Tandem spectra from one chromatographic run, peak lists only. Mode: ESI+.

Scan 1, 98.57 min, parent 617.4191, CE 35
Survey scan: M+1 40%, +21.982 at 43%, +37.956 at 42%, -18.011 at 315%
216.832 7
283.120 8
363.029 7
378.280 11
391.374 12
409.464 7
525.568 16
540.507 7
542.547 8
557.982 9
559.650 7
563.479 11
572.886 9
580.522 18
581.513 17
598.443 68
599.379 100
600.092 10

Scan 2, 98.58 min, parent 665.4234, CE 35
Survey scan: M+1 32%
213.043 9
324.306 7
356.855 6
400.371 8
495.470 6
523.465 9
551.086 15
552.267 40
553.337 9
579.528 6
604.928 6
605.674 8
607.734 37
608.512 100
609.450 16
619.784 12
646.579 25
647.445 41

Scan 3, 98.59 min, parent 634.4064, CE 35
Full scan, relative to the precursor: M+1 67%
493.528 100
536.625 3
575.509 2
615.611 11
616.540 74

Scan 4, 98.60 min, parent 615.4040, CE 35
221.198 10
273.288 5
311.300 5
389.310 5
407.477 5
415.217 11
429.416 8
433.420 5
523.570 6
540.844 5
557.668 10
568.649 6
569.496 9
578.511 7
579.479 11
596.742 45
597.467 100
598.348 14

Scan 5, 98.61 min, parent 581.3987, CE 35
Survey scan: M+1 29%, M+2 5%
249.246 13
299.194 9
317.272 10
395.318 15
413.439 20
425.298 9
435.368 9
463.340 13
479.421 9
497.410 10
507.415 11
521.045 17
521.709 9
523.469 13
545.435 12
549.230 15
562.849 34
563.506 100

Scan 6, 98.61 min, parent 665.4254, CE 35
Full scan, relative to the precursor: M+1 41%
282.152 4
333.269 3
401.143 7
495.465 3
523.447 3
550.893 3
551.669 8
552.444 30
581.647 3
592.819 3
605.525 7
607.229 6
608.410 100
619.676 4
621.654 4
633.151 4
646.602 11
647.526 22

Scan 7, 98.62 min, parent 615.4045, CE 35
191.061 5
230.800 5
299.290 6
363.425 4
377.450 5
391.056 6
415.404 9
435.522 4
447.671 5
465.291 6
523.376 9
539.147 5
557.596 12
571.169 4
579.534 7
596.790 59
597.472 100
598.366 12

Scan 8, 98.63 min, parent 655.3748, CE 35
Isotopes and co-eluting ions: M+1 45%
275.132 14
293.205 22
389.366 8
549.365 30
563.433 25
579.447 8
585.286 9
595.398 15
596.622 14
597.540 74
605.443 10
611.401 40
613.330 54
622.293 41
623.301 49
627.447 37
636.484 52
637.386 100

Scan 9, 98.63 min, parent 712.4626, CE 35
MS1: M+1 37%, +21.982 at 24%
379.292 21
433.275 25
437.305 18
438.397 18
484.586 23
493.364 26
547.466 18
643.694 25
651.185 18
653.473 21
662.593 23
666.349 20
667.212 25
668.831 19
683.907 26
693.649 76
694.618 100
695.694 32

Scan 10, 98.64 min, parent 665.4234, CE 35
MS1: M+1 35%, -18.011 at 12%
280.110 6
299.340 5
477.239 7
478.516 6
547.170 5
551.443 15
552.321 61
553.295 5
565.355 6
567.459 5
593.442 7
604.460 10
605.482 37
607.595 45
608.351 100
621.697 5
646.704 27
647.744 17

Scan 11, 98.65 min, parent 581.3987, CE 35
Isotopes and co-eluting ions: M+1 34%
195.081 10
221.185 13
275.303 10
287.001 10
299.229 15
373.296 17
395.384 20
407.474 13
413.266 19
417.192 13
463.658 13
481.364 22
523.357 17
539.479 11
545.394 12
562.918 59
563.599 100
566.328 13

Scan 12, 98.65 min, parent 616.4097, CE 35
221.177 12
233.193 6
275.175 6
311.287 8
313.378 6
327.335 7
363.403 7
378.237 9
389.245 9
393.308 8
430.312 6
447.155 9
513.480 9
523.447 10
557.451 26
579.523 18
597.538 100
598.541 61

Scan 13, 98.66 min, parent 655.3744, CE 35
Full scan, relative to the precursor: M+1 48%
275.188 18
293.244 36
441.416 8
491.390 10
549.345 30
563.436 33
579.167 8
581.526 7
595.425 17
597.373 100
605.374 13
611.387 60
613.373 60
622.422 22
623.382 50
627.358 39
636.693 79
637.510 81

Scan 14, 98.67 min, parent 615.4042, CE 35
233.118 7
289.212 5
299.326 8
363.238 7
409.321 6
415.216 9
429.318 5
443.412 7
447.403 6
556.095 8
557.355 19
568.678 7
578.689 9
579.520 14
587.437 6
596.748 45
597.442 100
598.445 12

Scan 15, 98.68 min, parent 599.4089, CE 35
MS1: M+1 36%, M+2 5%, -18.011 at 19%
209.191 15
221.204 14
233.190 16
247.259 13
261.249 11
299.330 16
365.293 13
377.296 35
383.307 12
391.424 12
417.404 21
431.317 41
459.376 17
499.399 19
507.424 31
541.476 25
563.495 20
581.363 100

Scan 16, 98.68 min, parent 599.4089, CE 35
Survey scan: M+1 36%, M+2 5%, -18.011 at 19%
209.149 14
221.176 20
233.141 17
273.067 11
365.370 15
377.302 41
378.350 13
391.408 13
417.308 18
431.339 36
459.366 14
499.479 13
507.453 18
541.454 29
557.441 12
563.493 27
581.489 100
582.540 39

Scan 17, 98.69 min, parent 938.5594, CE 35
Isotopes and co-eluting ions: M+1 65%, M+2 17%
619.360 24
659.344 32
671.614 21
728.029 18
749.645 28
751.635 19
764.258 19
785.819 35
799.476 27
827.288 28
885.057 21
894.358 35
902.321 57
903.584 91
905.324 34
919.648 100
920.430 52
921.445 22

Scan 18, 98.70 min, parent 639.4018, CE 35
389.303 12
407.067 4
457.489 6
471.446 3
475.294 4
489.478 3
515.536 5
529.494 3
533.347 16
547.474 25
563.497 41
581.547 96
589.216 3
597.389 5
603.515 7
607.466 3
611.480 5
621.404 100

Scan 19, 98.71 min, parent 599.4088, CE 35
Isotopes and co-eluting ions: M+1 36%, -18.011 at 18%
209.091 15
221.019 18
233.203 12
273.294 13
299.217 13
377.290 39
383.345 15
391.377 16
413.277 17
417.365 23
431.310 31
459.344 17
507.426 21
541.430 23
557.603 14
563.603 17
580.909 15
581.590 100

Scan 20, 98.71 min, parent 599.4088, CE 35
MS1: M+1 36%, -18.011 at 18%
209.269 16
221.087 23
233.094 16
273.198 14
311.292 16
377.351 38
378.327 14
391.435 15
413.404 15
417.308 24
431.259 41
432.349 16
459.193 19
507.503 23
541.410 33
563.432 23
581.481 100
582.522 53

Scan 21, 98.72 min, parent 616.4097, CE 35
195.131 5
221.133 9
259.233 5
285.219 5
351.191 5
429.418 18
447.427 8
461.291 5
509.287 6
513.391 5
523.386 9
541.669 5
555.563 6
557.509 15
558.623 5
579.292 8
597.457 100
598.443 34

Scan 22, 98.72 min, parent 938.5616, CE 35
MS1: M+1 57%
373.381 30
417.234 28
505.187 25
571.646 26
607.597 44
630.617 31
659.288 38
687.266 30
739.560 34
812.092 33
825.841 48
879.670 40
892.618 41
894.904 36
903.067 87
903.722 78
919.745 100
920.681 88

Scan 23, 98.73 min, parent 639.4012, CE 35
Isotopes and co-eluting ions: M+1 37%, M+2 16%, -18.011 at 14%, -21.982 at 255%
389.288 7
406.962 6
457.492 5
475.424 4
489.347 5
515.560 6
529.605 3
533.495 12
545.353 3
547.430 24
563.434 39
581.466 100
597.380 4
603.452 7
607.463 3
611.440 5
620.831 8
621.481 81

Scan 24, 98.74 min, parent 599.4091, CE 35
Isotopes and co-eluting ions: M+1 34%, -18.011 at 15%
209.194 18
221.174 20
233.179 20
299.324 11
373.263 13
377.336 35
383.343 14
391.301 11
417.435 15
431.348 30
459.510 20
499.332 13
507.394 18
523.504 11
541.501 30
557.523 10
563.374 22
581.431 100

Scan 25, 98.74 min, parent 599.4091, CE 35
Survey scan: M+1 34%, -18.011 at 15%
209.008 23
221.226 16
233.084 14
247.250 13
273.110 15
365.312 23
377.244 39
378.291 17
379.382 15
413.244 14
417.358 27
431.382 39
507.436 14
541.406 35
557.633 13
563.429 36
581.481 100
582.458 38

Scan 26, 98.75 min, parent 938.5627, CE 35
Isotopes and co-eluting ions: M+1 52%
406.770 23
417.172 23
557.782 13
627.494 20
639.740 13
644.493 16
683.859 28
685.589 15
796.398 14
809.747 13
825.659 15
877.655 20
893.754 17
902.452 69
903.455 68
919.722 100
920.755 41
923.206 18

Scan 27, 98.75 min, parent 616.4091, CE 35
221.118 5
233.125 5
287.287 5
289.271 5
299.170 6
353.379 4
377.281 7
389.448 6
393.465 5
429.489 17
515.257 5
539.464 6
555.377 6
557.485 17
558.404 5
579.499 5
597.486 100
598.444 28

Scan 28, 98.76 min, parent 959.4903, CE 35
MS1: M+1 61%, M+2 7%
332.314 2
471.386 15
485.433 4
527.237 18
528.400 2
609.508 3
660.485 3
722.651 3
733.552 2
766.843 3
794.949 5
795.617 100
815.725 3
879.269 2
901.004 2
927.474 2
930.200 3
941.752 9

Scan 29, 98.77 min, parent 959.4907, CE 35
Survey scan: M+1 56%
471.272 16
527.333 31
555.604 2
605.545 2
646.092 2
681.876 3
768.457 4
795.481 100
853.953 2
865.879 2
885.211 2
899.736 3
923.635 3
930.436 3
940.812 11
941.636 4
942.595 2

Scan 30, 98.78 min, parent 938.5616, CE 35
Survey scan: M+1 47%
471.459 2
575.560 3
721.332 3
739.215 9
885.412 5
903.366 100
920.670 4
921.680 3

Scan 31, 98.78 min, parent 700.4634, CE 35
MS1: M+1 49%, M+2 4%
221.251 20
292.929 19
373.327 20
381.381 19
389.475 36
392.134 19
405.464 31
429.483 47
476.429 18
545.985 18
573.412 27
599.893 18
641.317 31
655.590 54
672.568 18
681.700 100
682.497 74
683.547 31

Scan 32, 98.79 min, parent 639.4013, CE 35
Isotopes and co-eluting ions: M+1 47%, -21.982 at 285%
371.279 3
389.372 6
407.099 3
457.456 6
471.403 3
475.369 4
489.389 6
515.513 6
529.443 3
533.510 12
547.425 26
563.517 35
581.565 100
597.388 3
603.459 6
607.394 3
611.527 3
621.395 87

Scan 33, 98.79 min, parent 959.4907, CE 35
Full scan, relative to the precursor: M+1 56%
471.211 27
503.756 2
507.395 3
527.357 32
528.303 6
583.551 3
664.528 2
795.497 100
796.702 47
871.670 2
905.809 2
913.685 2
941.758 6
942.885 4

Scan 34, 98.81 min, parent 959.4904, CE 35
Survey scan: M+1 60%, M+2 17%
471.324 11
527.218 23
572.411 2
642.271 2
647.413 3
773.297 4
779.558 4
795.567 100
801.181 3
813.508 2
829.458 3
887.703 2
897.804 3
899.845 3
914.046 2
915.225 2
940.902 10
941.850 3

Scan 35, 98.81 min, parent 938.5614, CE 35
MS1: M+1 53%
721.504 3
738.944 4
739.615 7
885.393 6
902.785 11
903.405 100
921.328 3

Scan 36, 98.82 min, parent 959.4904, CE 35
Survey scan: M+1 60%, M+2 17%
471.065 15
471.731 2
472.358 6
527.287 31
528.329 4
629.869 2
795.495 100
796.488 32
915.815 2
923.335 3
941.083 3
941.707 5
942.522 5

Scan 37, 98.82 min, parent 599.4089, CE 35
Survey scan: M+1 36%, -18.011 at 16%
209.147 12
221.169 10
233.124 11
377.438 17
378.335 20
380.425 11
411.279 13
418.481 13
432.395 23
460.532 11
500.450 10
508.426 12
524.408 15
542.352 32
558.522 13
564.539 18
582.494 100
583.450 59

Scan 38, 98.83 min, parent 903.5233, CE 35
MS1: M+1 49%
419.340 6
453.525 12
471.286 100
496.490 71
497.514 13
539.346 8
557.519 26
575.496 81
591.733 7
635.385 13
679.628 5
703.473 6
721.384 13
739.357 19
769.561 6
858.577 5
884.544 15
885.472 16

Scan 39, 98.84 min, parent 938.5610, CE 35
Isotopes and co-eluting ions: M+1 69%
721.542 2
739.321 8
885.424 4
902.743 8
903.431 100

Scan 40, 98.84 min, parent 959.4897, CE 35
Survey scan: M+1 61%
471.358 20
472.331 4
527.281 32
528.593 7
748.849 2
795.496 100
796.564 37
871.765 2
923.658 3
941.489 9

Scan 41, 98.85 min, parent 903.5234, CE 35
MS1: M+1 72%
379.309 6
419.257 9
452.896 9
453.533 10
471.399 100
496.576 66
497.579 7
557.457 15
575.532 81
635.380 17
703.222 10
721.586 10
739.478 26
843.734 9
856.535 7
866.703 9
884.686 13
885.522 32

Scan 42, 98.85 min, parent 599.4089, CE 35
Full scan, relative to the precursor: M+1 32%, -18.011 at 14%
209.170 8
233.119 12
365.250 8
366.392 11
377.350 11
378.283 23
379.457 8
392.379 10
415.122 10
418.476 13
432.375 26
460.459 10
508.395 10
524.369 9
542.468 23
564.405 28
582.498 100
583.436 45

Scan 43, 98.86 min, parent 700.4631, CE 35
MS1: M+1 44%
313.101 24
389.419 19
403.359 23
477.437 21
499.874 24
543.466 16
559.498 20
564.464 22
565.527 21
573.444 19
577.580 16
583.844 22
613.475 15
639.506 20
655.823 33
681.810 100
682.767 55
683.929 18

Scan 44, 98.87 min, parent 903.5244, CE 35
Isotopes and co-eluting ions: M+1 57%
325.326 7
453.247 9
471.391 100
496.473 38
497.502 13
539.558 6
557.551 27
575.447 68
635.438 13
703.658 8
721.829 10
739.480 20
746.791 5
842.852 5
867.535 6
884.569 16
885.414 19
886.149 8

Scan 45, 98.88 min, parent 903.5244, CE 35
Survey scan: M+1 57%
307.239 4
453.403 10
471.310 100
472.449 3
496.783 3
497.537 2
539.534 4
557.527 26
575.482 81
635.419 17
703.491 8
721.615 12
739.406 20
867.547 3
884.813 2
885.521 10

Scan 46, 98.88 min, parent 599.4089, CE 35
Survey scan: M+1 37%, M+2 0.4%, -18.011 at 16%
209.117 15
223.250 15
234.257 14
377.422 18
378.367 36
415.385 16
417.486 13
432.410 30
460.324 22
500.498 18
508.472 15
524.473 15
542.326 30
558.587 20
564.562 26
582.555 100
583.438 100
584.396 21

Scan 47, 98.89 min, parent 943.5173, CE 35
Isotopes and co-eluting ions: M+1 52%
347.235 4
455.322 37
511.348 31
615.532 9
779.583 100
907.473 2

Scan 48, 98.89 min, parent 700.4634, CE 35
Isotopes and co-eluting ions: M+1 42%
215.205 28
333.392 29
335.168 29
347.252 31
389.301 61
431.388 27
447.393 55
521.275 25
553.668 33
563.487 29
575.218 31
601.842 30
611.629 35
645.173 30
664.676 26
681.525 100
682.535 89
683.485 28

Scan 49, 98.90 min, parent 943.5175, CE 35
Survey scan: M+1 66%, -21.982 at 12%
347.337 3
455.304 37
511.338 30
615.472 8
779.546 100
907.463 2

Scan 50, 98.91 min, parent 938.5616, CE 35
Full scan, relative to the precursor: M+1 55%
721.949 3
739.590 4
740.320 6
886.186 5
886.802 3
903.814 12
904.466 100

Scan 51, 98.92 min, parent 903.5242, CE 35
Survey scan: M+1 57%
307.214 3
453.415 12
471.367 100
497.445 2
539.629 6
557.537 27
575.494 85
635.471 14
703.358 8
721.518 14
739.353 26
885.392 14

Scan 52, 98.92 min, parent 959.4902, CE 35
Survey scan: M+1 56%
451.389 3
471.369 12
472.427 11
527.271 10
528.368 15
529.264 6
544.014 3
581.760 5
633.606 2
793.629 2
795.722 29
796.569 100
797.604 54
900.369 2
914.876 2
929.417 3
942.507 10
943.872 11

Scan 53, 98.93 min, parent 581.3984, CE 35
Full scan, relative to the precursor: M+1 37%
209.132 12
247.249 12
273.278 10
299.352 14
311.276 13
374.429 10
395.389 27
396.445 11
413.323 39
414.366 28
481.453 21
505.432 14
523.441 27
524.384 16
539.472 26
540.570 12
563.459 100
564.498 65

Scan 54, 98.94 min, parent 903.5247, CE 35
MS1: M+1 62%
307.301 3
453.337 15
471.357 100
539.460 6
557.546 31
575.512 77
635.408 13
693.566 3
703.447 8
721.532 13
739.449 20
867.461 4
885.305 10

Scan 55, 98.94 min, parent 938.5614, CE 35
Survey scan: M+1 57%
576.440 2
595.563 2
739.521 4
740.491 5
886.402 4
903.831 29
904.482 100
921.710 5

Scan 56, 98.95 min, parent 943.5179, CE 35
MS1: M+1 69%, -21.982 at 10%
347.341 3
455.327 41
511.343 34
615.605 8
779.573 100
907.495 3

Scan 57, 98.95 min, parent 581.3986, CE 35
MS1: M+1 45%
221.238 9
247.178 10
285.268 10
287.316 9
383.291 8
395.377 15
413.246 32
414.418 14
481.449 11
482.410 10
505.433 11
522.819 8
523.564 17
524.511 14
525.551 8
539.435 16
563.476 100
564.496 60

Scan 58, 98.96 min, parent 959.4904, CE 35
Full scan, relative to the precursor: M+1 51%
455.316 4
471.196 12
472.213 16
527.402 25
528.232 21
529.133 4
746.741 3
779.597 3
795.410 15
796.475 100
797.571 52
826.731 3
835.609 4
875.513 3
925.026 2
932.756 3
942.821 7
943.557 9

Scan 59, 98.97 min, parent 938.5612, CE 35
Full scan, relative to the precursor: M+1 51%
471.391 2
576.513 3
739.805 3
740.614 3
886.483 5
903.738 18
904.529 100
905.632 2
921.663 8
922.665 4

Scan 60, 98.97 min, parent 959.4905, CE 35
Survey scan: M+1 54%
471.249 17
472.221 20
473.254 5
527.438 24
528.353 19
529.320 6
795.597 18
796.522 100
797.568 34
856.266 3
943.021 4
943.802 13
946.236 3

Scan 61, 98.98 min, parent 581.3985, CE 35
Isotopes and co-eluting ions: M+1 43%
221.169 9
247.181 11
273.246 9
285.261 9
311.281 9
395.425 15
413.380 34
414.371 9
481.364 19
505.486 9
521.429 9
523.487 19
524.500 13
525.568 9
539.542 14
540.560 8
563.476 100
564.542 49

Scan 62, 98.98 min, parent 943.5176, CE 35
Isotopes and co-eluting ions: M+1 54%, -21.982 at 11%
291.196 2
347.347 3
455.293 41
456.417 10
511.333 38
512.427 9
615.528 6
616.607 3
779.537 100
780.706 42

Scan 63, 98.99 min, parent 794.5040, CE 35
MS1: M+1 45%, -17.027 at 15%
325.064 12
395.307 9
485.309 11
524.171 13
563.708 27
613.582 22
618.819 20
625.322 10
659.706 15
702.463 16
706.571 21
716.697 15
735.761 10
748.463 18
749.795 12
759.893 10
761.758 10
776.569 100

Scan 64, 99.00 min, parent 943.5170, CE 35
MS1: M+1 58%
291.306 3
347.271 3
455.366 42
456.311 9
511.347 39
512.416 9
615.525 6
616.556 4
779.581 100
780.623 44

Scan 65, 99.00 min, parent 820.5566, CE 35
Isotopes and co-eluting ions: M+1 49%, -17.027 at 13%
280.205 18
495.675 33
542.272 27
552.338 26
588.346 19
592.174 17
603.520 23
635.228 79
650.470 15
657.413 56
732.603 18
746.229 22
759.627 35
761.123 33
776.654 23
801.641 19
802.610 100
803.525 27

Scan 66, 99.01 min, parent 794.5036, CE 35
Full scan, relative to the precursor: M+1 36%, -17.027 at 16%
271.219 19
403.366 29
411.107 19
429.869 60
468.309 19
591.652 19
613.643 100
643.418 20
671.651 21
681.810 23
697.081 19
715.309 37
718.107 45
734.823 23
748.656 47
750.600 20
766.855 54
776.705 78

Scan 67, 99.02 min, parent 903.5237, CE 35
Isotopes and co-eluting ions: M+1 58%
453.413 12
454.369 16
471.319 100
472.419 100
540.477 8
557.624 34
558.504 35
575.486 48
576.544 93
635.396 9
636.422 17
703.675 6
704.518 16
722.571 24
739.408 12
740.515 45
886.416 20
887.588 8

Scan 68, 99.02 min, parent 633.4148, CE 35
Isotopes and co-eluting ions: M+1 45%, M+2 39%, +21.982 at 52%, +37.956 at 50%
221.060 5
284.354 6
289.249 8
309.218 6
355.218 5
424.757 8
451.413 7
459.404 5
492.479 4
521.202 4
573.628 8
575.697 13
576.640 8
596.528 6
597.386 6
601.380 4
614.444 27
615.482 100

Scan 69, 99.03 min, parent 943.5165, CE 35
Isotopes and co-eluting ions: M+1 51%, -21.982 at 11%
291.233 2
347.291 3
455.316 40
456.363 9
511.382 38
512.341 9
615.484 5
779.572 100
780.663 44

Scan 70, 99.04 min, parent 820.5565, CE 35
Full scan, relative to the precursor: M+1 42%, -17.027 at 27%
366.361 29
369.138 25
415.172 36
477.469 47
567.134 88
605.406 25
607.966 27
635.540 39
644.964 36
657.470 92
676.224 32
679.475 44
699.434 38
758.950 36
760.012 32
776.635 41
802.869 100
803.540 61

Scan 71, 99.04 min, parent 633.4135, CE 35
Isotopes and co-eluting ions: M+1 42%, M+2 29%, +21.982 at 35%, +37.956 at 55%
317.228 7
323.214 9
347.367 7
363.261 9
491.596 10
530.633 10
534.727 7
541.452 15
573.549 14
575.546 8
576.712 11
582.649 7
590.342 8
596.789 33
601.295 13
604.312 9
614.418 85
615.368 100

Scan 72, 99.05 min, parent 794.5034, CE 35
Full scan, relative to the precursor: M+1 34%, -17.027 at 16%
419.212 17
445.376 19
464.193 18
508.747 16
547.672 16
580.696 18
647.557 22
663.489 20
701.276 19
722.539 18
735.613 49
737.633 17
748.745 23
751.472 29
758.641 31
762.761 16
776.214 100
776.868 17

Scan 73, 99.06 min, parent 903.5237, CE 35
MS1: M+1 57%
453.343 8
454.351 13
471.383 100
472.354 90
540.651 6
557.495 15
558.570 43
575.463 52
576.515 100
635.208 8
636.461 12
704.435 17
721.788 8
722.530 25
739.638 12
740.487 31
868.499 8
886.732 7

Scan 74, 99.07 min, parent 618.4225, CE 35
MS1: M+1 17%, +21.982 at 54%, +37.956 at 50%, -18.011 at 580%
221.094 11
249.112 7
271.234 8
311.112 9
349.672 7
389.417 8
391.292 9
430.091 13
447.469 12
499.702 9
505.418 9
525.584 11
542.072 11
543.345 15
559.455 28
581.403 6
599.538 100
600.551 37

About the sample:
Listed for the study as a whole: Petroselinum crispum, blank sample
Acquired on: LTQ-FT (Thermo Fisher Scientific)
Run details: tissue: shoot; organism: Petroselinum crispum; cultivar: Paramount
Project: LC-MS analysis of parsley
Accession: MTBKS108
